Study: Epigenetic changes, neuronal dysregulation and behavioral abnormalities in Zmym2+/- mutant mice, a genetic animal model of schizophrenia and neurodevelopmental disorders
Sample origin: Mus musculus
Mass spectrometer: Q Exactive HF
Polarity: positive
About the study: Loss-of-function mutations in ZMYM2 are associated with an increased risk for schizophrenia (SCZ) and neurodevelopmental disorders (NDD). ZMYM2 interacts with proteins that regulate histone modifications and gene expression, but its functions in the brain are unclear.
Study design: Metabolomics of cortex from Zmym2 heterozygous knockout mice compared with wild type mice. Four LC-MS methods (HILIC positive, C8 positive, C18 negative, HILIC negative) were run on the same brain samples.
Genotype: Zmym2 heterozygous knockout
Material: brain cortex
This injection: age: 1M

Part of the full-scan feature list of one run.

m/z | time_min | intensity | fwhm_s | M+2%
179.143 | 2.03 | 3.2e5 | 3 | -
225.196 | 2.03 | 3.1e5 | 2 | -
230.200 | 2.03 | 3.0e5 | 2 | -
526.432 | 2.03 | 2.7e5 | 2 | -
218.154 | 2.03 | 2.6e5 | 2 | -
235.154 | 2.03 | 2.5e5 | 2 | -
252.196 | 2.03 | 2.5e5 | 2 | -
728.603 | 2.04 | 1.5e6 | 2 | 16
424.363 | 2.04 | 1.5e6 | 2 | -
285.242 | 2.04 | 9.2e5 | 3 | -
408.368 | 2.04 | 8.0e5 | 2 | -
468.389 | 2.04 | 6.6e5 | 2 | -
782.650 | 2.04 | 5.4e5 | 2 | -
216.196 | 2.04 | 5.2e5 | 3 | -
279.093 | 2.04 | 4.8e5 | 2 | -
744.599 | 2.04 | 3.7e5 | 2 | -
496.421 | 2.04 | 3.6e5 | 2 | -
466.410 | 2.04 | 3.6e5 | 2 | -
197.154 | 2.04 | 3.4e5 | 2 | -
798.645 | 2.04 | 3.4e5 | 2 | -
328.321 | 2.04 | 3.2e5 | 2 | -
584.427 | 2.04 | 2.5e5 | 2 | -
710.592 | 2.04 | 2.3e5 | 2 | -
385.273 | 2.04 | 1.7e6 | 3 | -
273.254 | 2.04 | 1.4e6 | 2 | -
482.405 | 2.04 | 6.9e5 | 2 | -
792.671 | 2.04 | 6.7e5 | 3 | -
289.248 | 2.04 | 6.2e5 | 2 | -
452.394 | 2.04 | 6.1e5 | 2 | -
195.088 | 2.04 | 5.1e5 | 4 | -
448.051 | 2.04 | 3.5e5 | 5 | -
415.316 | 2.04 | 3.2e5 | 2 | -
648.629 | 2.04 | 2.3e5 | 3 | -
711.069 | 2.04 | 7.3e5 | 5 | -
446.054 | 2.04 | 5.2e5 | 5 | -
709.072 | 2.04 | 4.3e5 | 5 | -
499.057 | 2.04 | 3.8e5 | 4 | -
361.274 | 2.04 | 2.7e5 | 3 | -
285.047 | 2.04 | 2.6e5 | 4 | -
497.060 | 2.04 | 2.6e5 | 4 | -
149.117 | 2.04 | 2.5e5 | 3 | -
207.159 | 2.05 | 8.5e5 | 10 | -
100.112 | 2.05 | 7.5e5 | 4 | -
370.355 | 2.05 | 4.3e5 | 4 | -
444.057 | 2.05 | 3.9e5 | 5 | -
145.170 | 2.05 | 1.4e6 | 5 | -
158.027 | 2.05 | 5.8e5 | 4 | -
347.221 | 2.05 | 2.4e5 | 2 | -
181.026 | 2.05 | 2.4e5 | 3 | -
173.133 | 2.06 | 7.8e5 | 2 | -
140.107 | 2.06 | 4.8e5 | 18 | -
717.061 | 2.06 | 3.9e5 | 5 | -
288.290 | 2.06 | 2.5e5 | 7 | -
166.098 | 2.07 | 1.6e6 | 2 | -
369.351 | 2.07 | 1.5e6 | 3 | -
366.066 | 2.07 | 9.5e5 | 3 | -
132.077 | 2.07 | 6.1e5 | 6 | -
675.675 | 2.07 | 4.2e5 | 3 | -
192.050 | 2.07 | 3.4e5 | 3 | -
141.000 | 2.07 | 3.0e5 | 4 | -
383.093 | 2.07 | 3.0e5 | 3 | -
216.086 | 2.07 | 5.1e5 | 6 | -
272.150 | 2.07 | 4.7e5 | 10 | -
123.092 | 2.08 | 5.3e5 | 8 | -
340.047 | 2.08 | 4.7e5 | 5 | -
210.061 | 2.08 | 4.2e5 | 5 | -
384.077 | 2.08 | 3.8e5 | 3 | -
104.071 | 2.08 | 3.2e5 | 9 | -
713.066 | 2.08 | 8.7e5 | 5 | -
177.040 | 2.08 | 7.0e5 | 4 | -
715.064 | 2.08 | 6.7e5 | 5 | -
338.050 | 2.08 | 6.2e5 | 5 | -
368.082 | 2.08 | 4.7e5 | 4 | -
336.053 | 2.08 | 3.3e5 | 5 | -
148.060 | 2.08 | 2.6e5 | 5 | -
501.054 | 2.08 | 2.3e5 | 5 | -
125.071 | 2.13 | 1.4e6 | 7 | -
250.988 | 2.14 | 3.4e5 | 11 | -
166.098 | 2.15 | 1.6e6 | 4 | -
173.133 | 2.19 | 4.3e5 | 2 | -
123.092 | 2.20 | 6.0e5 | 11 | -
173.133 | 2.22 | 5.2e5 | 1 | -
209.154 | 2.22 | 1.2e6 | 1 | -
675.675 | 2.22 | 4.8e5 | 8 | -
432.388 | 2.22 | 2.7e5 | 9 | -
125.091 | 2.23 | 5.2e5 | 10 | -
125.071 | 2.24 | 7.8e5 | 1 | -
173.133 | 2.24 | 5.3e5 | 2 | -
125.071 | 2.26 | 7.3e5 | 2 | -
502.317 | 2.27 | 8.2e5 | 7 | 8
191.143 | 2.27 | 7.7e5 | 9 | -
200.165 | 2.27 | 6.8e5 | 3 | -
485.290 | 2.27 | 4.9e5 | 7 | -
173.133 | 2.27 | 6.0e5 | 4 | -
564.535 | 2.28 | 1.9e6 | 7 | -
566.551 | 2.28 | 7.4e5 | 7 | 9
546.525 | 2.28 | 5.7e5 | 8 | -
209.178 | 2.28 | 4.9e5 | 8 | -
369.351 | 2.28 | 4.3e5 | 8 | -
155.107 | 2.28 | 3.8e5 | 6 | -
